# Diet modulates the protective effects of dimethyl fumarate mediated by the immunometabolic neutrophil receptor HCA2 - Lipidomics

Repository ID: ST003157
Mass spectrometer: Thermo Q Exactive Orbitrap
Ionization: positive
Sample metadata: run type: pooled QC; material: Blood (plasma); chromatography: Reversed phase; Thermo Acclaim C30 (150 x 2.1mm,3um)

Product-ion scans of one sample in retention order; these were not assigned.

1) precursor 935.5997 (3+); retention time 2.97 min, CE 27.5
<peak_mz>192.639 283.265 307.265 309.281 507.352 509.264 568.344 614.072 1359.308 1809.971</peak_mz>
<intensity>11 41 100 32 16 34 18 19 20 22</intensity>

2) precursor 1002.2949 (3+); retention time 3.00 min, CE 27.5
<peak_mz>236.893 307.266 309.280 364.554 415.691 430.637 697.719 1005.634 1005.856 1247.131 1476.799 2929.410</peak_mz>
<intensity>9 12 100 12 13 12 12 15 16 17 15 18</intensity>

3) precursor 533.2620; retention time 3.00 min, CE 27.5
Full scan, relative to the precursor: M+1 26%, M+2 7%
<peak_mz>75.034 91.950 146.982 171.880 502.376 533.265</peak_mz>
<intensity>21 35 39 22 29 100</intensity>

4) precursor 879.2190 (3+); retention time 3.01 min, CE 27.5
<peak_mz>209.933 230.854 239.151 239.734 256.727 283.176 309.280 310.283 327.203 356.793 361.359 371.227 373.378 590.782 690.303 835.301 1070.566</peak_mz>
<intensity>4 4 7 5 4 6 100 21 6 5 5 6 4 5 7 6 7</intensity>

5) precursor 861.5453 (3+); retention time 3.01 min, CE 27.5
<peak_mz>246.514 283.264 307.265 309.278 372.817 380.029 416.357 445.338 1184.225</peak_mz>
<intensity>13 100 22 26 14 15 17 14 19</intensity>

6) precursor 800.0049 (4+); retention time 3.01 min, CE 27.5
<peak_mz>283.178 309.280 310.284 314.726 353.777 494.599 498.156 510.452 643.272 1304.870 3168.276</peak_mz>
<intensity>10 100 10 8 8 11 9 12 11 12 14</intensity>

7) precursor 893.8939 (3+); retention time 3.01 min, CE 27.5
<peak_mz>200.090 204.783 209.080 223.973 225.584 283.178 309.280 310.284 327.202 344.090 367.075 563.476 970.820 1036.410 1673.224</peak_mz>
<intensity>5 4 5 5 5 8 100 20 6 5 6 6 7 8 9</intensity>

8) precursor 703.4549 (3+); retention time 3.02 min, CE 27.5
<peak_mz>177.113 186.417 200.324 213.585 295.004 307.265 309.279 476.191 590.964 624.445 882.009 901.562 1139.350 1342.079</peak_mz>
<intensity>24 13 12 15 18 44 100 19 18 21 20 20 22 19</intensity>

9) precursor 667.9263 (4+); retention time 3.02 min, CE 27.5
<peak_mz>205.231 212.712 228.530 307.263 309.279 322.221 350.822 380.959 425.348 658.703 828.809 1120.406 1245.814 1705.428 2356.103 2377.155</peak_mz>
<intensity>26 24 32 100 46 34 32 34 34 39 35 49 46 46 49 50</intensity>

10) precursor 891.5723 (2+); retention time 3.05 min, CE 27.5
<peak_mz>131.070 133.086 153.020 155.071 175.097 177.112 178.892 184.074 202.457 204.369 214.860 283.264 307.264 321.574 338.682 1522.943</peak_mz>
<intensity>10 75 5 10 7 28 6 13 7 6 7 44 100 8 8 15</intensity>

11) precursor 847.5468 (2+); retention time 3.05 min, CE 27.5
<peak_mz>133.086 149.863 155.070 157.087 177.112 221.138 232.552 239.149 270.582 283.176 283.264 284.268 284.724 307.264 309.279 310.283 327.205 518.204 663.577 1188.998 1670.370</peak_mz>
<intensity>100 7 8 6 30 11 8 12 8 11 32 12 8 93 17 11 11 10 12 13 13</intensity>

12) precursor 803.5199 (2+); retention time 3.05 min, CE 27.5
<peak_mz>111.044 113.060 117.091 122.042 133.086 150.374 167.876 177.113 208.152 239.150 249.001 283.177 283.265 307.263 309.281 453.672 595.676 634.716 763.419</peak_mz>
<intensity>10 11 9 8 100 9 12 35 16 19 14 14 31 94 25 15 16 19 18</intensity>

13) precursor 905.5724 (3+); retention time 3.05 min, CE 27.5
<peak_mz>227.452 283.264 307.262 309.280 310.281 436.033 738.249 1079.774 1085.000 1239.634</peak_mz>
<intensity>23 100 27 58 26 33 28 28 33 32</intensity>

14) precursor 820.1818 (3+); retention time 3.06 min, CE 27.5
<peak_mz>175.098 177.112 190.390 197.169 221.140 224.988 239.150 283.177 308.082 309.280 310.284 327.204 406.656 566.552 593.667 672.089 1202.121 1239.502 2424.142</peak_mz>
<intensity>5 22 5 5 5 6 5 12 6 100 6 5 6 7 6 6 7 7 9</intensity>

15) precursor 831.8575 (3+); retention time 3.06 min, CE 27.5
<peak_mz>177.114 182.140 197.268 200.445 283.264 304.563 309.281 432.893 459.002 1678.887</peak_mz>
<intensity>29 17 17 17 100 20 58 20 22 34</intensity>

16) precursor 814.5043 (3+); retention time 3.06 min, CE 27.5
<peak_mz>194.053 309.278 388.822 442.291 510.410 520.332 678.028 1988.328</peak_mz>
<intensity>17 100 17 22 23 23 24 29</intensity>

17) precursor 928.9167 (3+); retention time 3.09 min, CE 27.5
<peak_mz>221.139 239.149 243.123 283.176 287.148 309.280 310.284 327.203 371.229 375.202 415.249 419.224 463.259 503.311 1775.066 1775.556</peak_mz>
<intensity>3 4 2 5 3 100 15 7 3 4 2 3 3 2 3 3</intensity>

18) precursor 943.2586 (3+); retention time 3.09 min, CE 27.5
<peak_mz>195.123 221.141 239.151 283.177 303.301 309.280 309.315 310.284 323.816 327.201 371.229 415.260 444.495 447.344 463.255 507.282 602.027 698.927 759.219 822.566 1020.985 1245.316 1487.634 2421.205</peak_mz>
<intensity>2 4 3 6 2 100 6 11 3 3 5 3 3 3 3 3 3 3 3 3 3 4 3 4</intensity>

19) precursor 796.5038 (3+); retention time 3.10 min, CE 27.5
<peak_mz>175.097 177.112 194.029 195.122 221.138 229.203 239.149 247.243 254.478 267.396 273.870 283.177 283.264 284.208 287.400 302.756 309.279 310.281 311.281 327.201 408.484 483.392 486.277 930.395 1242.694 1351.744 2064.631</peak_mz>
<intensity>4 20 3 4 4 3 7 4 4 4 4 9 9 4 4 4 100 23 5 6 5 6 4 6 6 6 6</intensity>

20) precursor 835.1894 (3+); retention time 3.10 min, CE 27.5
<peak_mz>177.112 181.087 195.123 221.138 239.149 265.256 283.177 287.148 309.280 310.282 313.756 327.202 331.177 606.937 815.329 1007.502 1699.194 1915.023</peak_mz>
<intensity>18 3 5 4 6 4 5 4 100 20 4 7 4 4 5 5 5 6</intensity>

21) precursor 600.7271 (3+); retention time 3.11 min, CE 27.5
<peak_mz>133.086 177.113 203.430 228.186 229.708 247.790 351.790 404.401 778.178 867.067</peak_mz>
<intensity>84 61 62 59 63 68 72 78 100 94</intensity>

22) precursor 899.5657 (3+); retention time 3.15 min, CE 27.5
<peak_mz>239.150 243.123 265.252 283.176 309.280 310.283 327.202 331.178 371.229 375.204 376.414 415.256 419.231 463.257 507.285 551.310 675.384 688.703 882.900 976.203 1353.806 1562.629</peak_mz>
<intensity>4 4 2 6 100 15 6 3 3 3 2 3 4 3 2 2 3 2 2 3 3 2</intensity>

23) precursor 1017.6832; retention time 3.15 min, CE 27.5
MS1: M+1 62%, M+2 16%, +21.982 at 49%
<peak_mz>86.097 91.953 104.107 184.074 478.330 496.342 522.357</peak_mz>
<intensity>4 3 32 100 4 16 7</intensity>

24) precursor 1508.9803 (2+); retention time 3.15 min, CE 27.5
<peak_mz>459.250 510.360 518.323 1013.657</peak_mz>
<intensity>56 4 100 12</intensity>

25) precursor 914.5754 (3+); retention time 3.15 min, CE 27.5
<peak_mz>195.123 221.138 239.150 243.124 283.177 287.149 307.265 308.269 309.280 310.283 327.201 331.180 344.563 375.205 415.253 419.231 459.280 745.984</peak_mz>
<intensity>3 4 5 3 9 3 6 3 100 21 5 3 2 3 3 4 3 3</intensity>

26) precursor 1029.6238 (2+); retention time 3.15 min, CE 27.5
<peak_mz>144.403 148.960 156.748 222.921 243.355 250.698 272.746 290.041 324.253 459.253 475.224 475.285 496.344 518.327 534.297 998.001 1076.720 1574.530 1605.696 1775.554</peak_mz>
<intensity>2 2 2 3 3 3 4 3 4 14 79 5 5 13 100 4 4 4 5 5</intensity>

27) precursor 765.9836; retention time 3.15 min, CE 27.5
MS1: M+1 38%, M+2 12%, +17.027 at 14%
<peak_mz>89.060 91.948 91.954 103.117 104.108 133.087 220.261 289.708 578.265 634.397</peak_mz>
<intensity>71 60 100 35 53 35 29 38 40 36</intensity>

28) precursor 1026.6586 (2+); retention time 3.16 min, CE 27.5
<peak_mz>146.982 184.074 185.077 198.176 200.005 227.808 459.250 485.264 496.341 497.346 498.351 518.324 529.405 530.406 544.337 1013.642 1049.195</peak_mz>
<intensity>7 44 8 4 4 3 100 32 9 10 7 82 7 13 31 6 6</intensity>

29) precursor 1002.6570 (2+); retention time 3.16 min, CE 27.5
<peak_mz>171.291 174.109 184.074 309.279 440.404 478.329 482.441 496.343 544.945 625.044 631.982 1352.049</peak_mz>
<intensity>19 20 52 100 25 23 26 56 29 31 24 32</intensity>

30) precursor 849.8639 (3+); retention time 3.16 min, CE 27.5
<peak_mz>175.097 177.112 195.125 215.277 263.152 283.177 309.280 310.283 339.084 944.015 1821.093</peak_mz>
<intensity>4 19 4 3 4 6 100 19 4 6 7</intensity>

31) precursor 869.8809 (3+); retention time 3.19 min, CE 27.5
<peak_mz>195.123 199.097 221.139 239.150 283.177 287.149 307.265 308.267 309.280 310.283 327.203 331.177 371.232 396.092 415.257 419.231 463.254 503.310 507.282 791.159</peak_mz>
<intensity>3 3 3 6 5 4 9 2 100 16 6 3 4 2 3 2 3 2 2 2</intensity>

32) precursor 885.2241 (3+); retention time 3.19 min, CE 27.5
<peak_mz>199.097 212.200 221.139 239.150 263.154 283.175 309.280 309.315 310.283 327.203 331.176 333.803 375.202 398.120 415.254 446.018 456.407 459.249 463.261 507.287 518.324 587.304 597.316 764.905 2441.525</peak_mz>
<intensity>2 2 3 4 2 7 100 5 26 9 4 2 3 2 4 2 2 6 3 3 9 3 3 3 4</intensity>

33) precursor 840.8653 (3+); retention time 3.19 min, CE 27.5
<peak_mz>175.097 177.099 177.113 184.074 195.123 199.098 221.139 239.149 243.124 283.176 287.150 309.280 310.283 327.203 331.176 371.229 375.202 415.256 419.230 463.259 496.343 503.306 1246.699 1999.363</peak_mz>
<intensity>4 2 16 2 4 3 4 5 3 6 4 100 18 5 3 2 3 2 3 3 6 3 2 2</intensity>

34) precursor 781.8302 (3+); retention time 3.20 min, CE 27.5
<peak_mz>175.096 177.112 186.837 195.123 198.598 199.098 201.980 208.905 239.150 243.126 283.175 283.264 288.993 307.263 309.280 310.283 327.204 371.230 378.392 1586.153 2005.834 2054.425</peak_mz>
<intensity>5 21 4 7 4 6 4 4 5 5 7 6 5 19 100 17 5 6 6 7 7 7</intensity>

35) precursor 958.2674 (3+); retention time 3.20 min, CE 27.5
<peak_mz>229.125 282.770 309.279 310.284 329.157 349.355 382.550 415.133 697.210 2292.528</peak_mz>
<intensity>8 8 100 14 9 9 9 9 11 13</intensity>

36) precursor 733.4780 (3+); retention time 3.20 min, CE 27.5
<peak_mz>157.143 168.899 177.112 180.113 195.123 218.634 263.263 283.175 283.265 309.280 310.283 370.251 507.624 727.094 761.182 1243.246 1961.103 1983.927</peak_mz>
<intensity>4 4 22 4 5 6 7 6 6 100 23 5 6 6 6 6 8 9</intensity>

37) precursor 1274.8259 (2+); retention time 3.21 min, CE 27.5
<peak_mz>184.236 216.182 244.550 309.283 330.187 437.922 459.250 485.265 518.324 519.329 544.338 545.350 826.347 1013.671 1051.979 2229.527</peak_mz>
<intensity>4 4 5 6 4 5 72 23 100 13 28 6 5 8 6 7</intensity>

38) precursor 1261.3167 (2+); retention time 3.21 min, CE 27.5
<peak_mz>256.483 459.249 460.258 518.324 519.328 1288.038 1357.512 1948.077</peak_mz>
<intensity>9 81 14 100 16 11 12 15</intensity>

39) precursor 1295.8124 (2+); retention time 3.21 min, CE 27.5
<peak_mz>242.146 264.158 309.281 370.061 378.171 459.252 459.439 518.324 561.176 720.790 1008.114</peak_mz>
<intensity>17 16 25 18 19 72 19 100 22 26 25</intensity>

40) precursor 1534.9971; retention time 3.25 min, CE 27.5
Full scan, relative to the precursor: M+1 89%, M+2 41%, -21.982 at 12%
<peak_mz>277.617 348.731 459.250 471.670 485.264 518.321 544.337 909.933 1040.303 1296.582</peak_mz>
<intensity>11 13 100 12 47 82 44 12 14 13</intensity>
